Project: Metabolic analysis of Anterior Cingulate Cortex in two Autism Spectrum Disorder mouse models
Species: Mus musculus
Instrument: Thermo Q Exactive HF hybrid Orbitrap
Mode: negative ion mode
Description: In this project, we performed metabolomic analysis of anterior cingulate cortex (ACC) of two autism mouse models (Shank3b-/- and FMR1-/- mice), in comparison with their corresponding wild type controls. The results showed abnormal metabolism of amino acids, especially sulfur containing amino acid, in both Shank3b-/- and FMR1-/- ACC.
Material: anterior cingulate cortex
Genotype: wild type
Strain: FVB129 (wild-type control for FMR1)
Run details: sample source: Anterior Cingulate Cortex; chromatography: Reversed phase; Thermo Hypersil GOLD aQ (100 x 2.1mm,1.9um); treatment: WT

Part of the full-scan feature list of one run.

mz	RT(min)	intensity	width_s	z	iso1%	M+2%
632.3581	14.94	2.9e5	8	-	-	-
635.4565	14.94	2.7e5	6	-	-	-
578.3475	14.94	2.6e5	31	-	-	-
502.2947	14.94	2.3e5	10	-	-	-
395.0890	14.94	1.9e5	10	-	-	-
149.0098	14.94	1.8e5	5	-	-	-
115.9444	14.94	1.7e5	10	-	-	-
902.5049	14.95	3.6e5	14	1	44	-
605.4285	14.95	3.4e5	8	-	-	-
884.4940	14.95	2.9e5	20	1	68	-
301.2391	14.95	2.7e5	8	-	-	-
634.3737	14.95	2.6e5	9	-	-	-
944.4792	14.95	2.5e5	8	-	-	-
900.4895	14.95	2.1e5	18	-	-	-
682.3587	14.97	4.5e5	7	-	-	-
704.4158	14.97	2.3e5	4	-	-	-
465.3078	14.97	1.7e5	32	-	-	-
401.3086	14.97	3.9e5	5	-	-	-
753.3845	14.97	3.5e5	4	-	-	-
759.3912	14.97	1.7e5	9	-	-	-
338.2083	14.99	2.2e5	4	-	-	-
740.4734	14.99	2.0e5	5	-	-	-
115.9163	14.99	1.5e5	5	-	-	-
157.0874	14.99	1.3e5	5	-	-	-
238.9698	14.99	1.2e5	7	-	-	-
455.1926	15.00	4.7e5	4	-	-	-
260.0460	15.00	3.9e5	20	-	-	-
340.2866	15.00	3.9e5	6	-	-	-
195.0267	15.00	3.4e5	4	-	-	-
276.0543	15.00	3.3e5	29	-	-	-
177.0166	15.00	3.2e5	6	-	-	-
244.9548	15.00	3.2e5	40	-	-	-
443.2813	15.00	3.2e5	5	-	-	-
176.0202	15.00	3.2e5	7	-	-	-
455.2519	15.00	3.0e5	15	-	-	-
479.1412	15.00	2.6e5	6	-	-	-
163.8407	15.00	2.3e5	9	-	-	-
469.2259	15.00	1.8e5	4	-	-	-
288.0353	15.00	1.5e5	4	-	-	-
239.0344	15.00	1.3e5	4	-	-	-
488.1702	15.00	1.2e5	4	-	-	-
201.9581	15.00	1.2e5	7	-	-	-
133.9240	15.00	1.1e5	4	-	-	-
232.0474	15.02	5.9e5	7	-	-	-
305.0494	15.02	4.8e5	41	-	-	-
152.0196	15.02	4.3e5	6	-	-	-
216.0388	15.02	4.1e5	6	-	-	-
194.0308	15.02	3.3e5	8	-	-	-
222.0231	15.02	3.1e5	20	-	-	-
132.0133	15.02	3.1e5	5	-	-	-
275.0578	15.02	2.5e5	4	-	-	-
304.0530	15.02	2.0e5	27	-	-	-
201.8594	15.02	1.8e5	4	-	-	-
208.0465	15.02	1.7e5	5	-	-	-
209.0431	15.02	1.6e5	4	-	-	-
238.0378	15.02	1.5e5	33	-	-	-
546.3212	15.02	1.5e5	5	-	-	-
688.3805	15.02	1.3e5	5	-	-	-
133.0097	15.04	4.1e5	6	-	-	-
415.2656	15.04	3.5e5	5	-	-	-
115.8982	15.04	3.3e5	7	-	-	-
265.0306	15.04	2.6e5	29	-	-	-
887.5133	15.04	2.0e5	19	-	-	-
478.2948	15.04	1.4e5	5	-	-	-
664.3488	15.05	5.9e5	8	-	-	-
204.0908	15.05	5.2e5	17	-	-	-
282.9021	15.05	5.0e5	5	-	-	-
325.2756	15.05	4.6e5	6	-	-	-
414.2695	15.05	3.8e5	5	-	-	-
669.3295	15.05	3.0e5	4	-	-	-
277.0509	15.05	2.4e5	29	-	-	-
218.9585	15.05	2.2e5	65	-	-	-
758.3350	15.05	2.1e5	11	-	-	-
1088.8274	15.05	1.6e5	4	-	-	-
736.4419	15.05	1.6e5	6	-	-	-
594.4126	15.05	1.6e5	7	-	-	-
603.1618	15.05	1.5e5	6	-	-	-
852.5965	15.05	1.4e5	10	-	-	-
129.0925	15.05	9.7e4	11	-	-	-
907.6386	15.07	6.1e5	5	1	71	-
279.6017	15.07	5.6e5	5	-	-	-
279.8258	15.07	5.6e5	5	-	-	-
282.6826	15.07	5.3e5	5	-	-	-
282.9101	15.07	5.3e5	5	-	-	-
459.2090	15.07	4.6e5	5	-	-	-
753.4671	15.07	3.9e5	4	-	-	-
377.2334	15.07	3.6e5	19	-	-	-
485.2255	15.07	3.4e5	9	1	37	-
401.2897	15.07	3.1e5	5	-	-	-
391.2525	15.07	2.9e5	4	-	-	-
686.3519	15.07	2.7e5	33	-	-	-
1038.8126	15.07	2.7e5	4	1	95	-
680.4464	15.07	2.7e5	3	-	-	-
932.5066	15.07	2.2e5	21	-	-	-
243.9584	15.07	2.2e5	31	-	-	-
722.4253	15.07	1.8e5	5	-	-	-
675.4896	15.08	5.0e5	5	1	66	-
342.2709	15.08	4.4e5	4	-	-	-
715.3690	15.08	3.7e5	5	1	37	-
379.2476	15.08	3.2e5	4	-	-	-
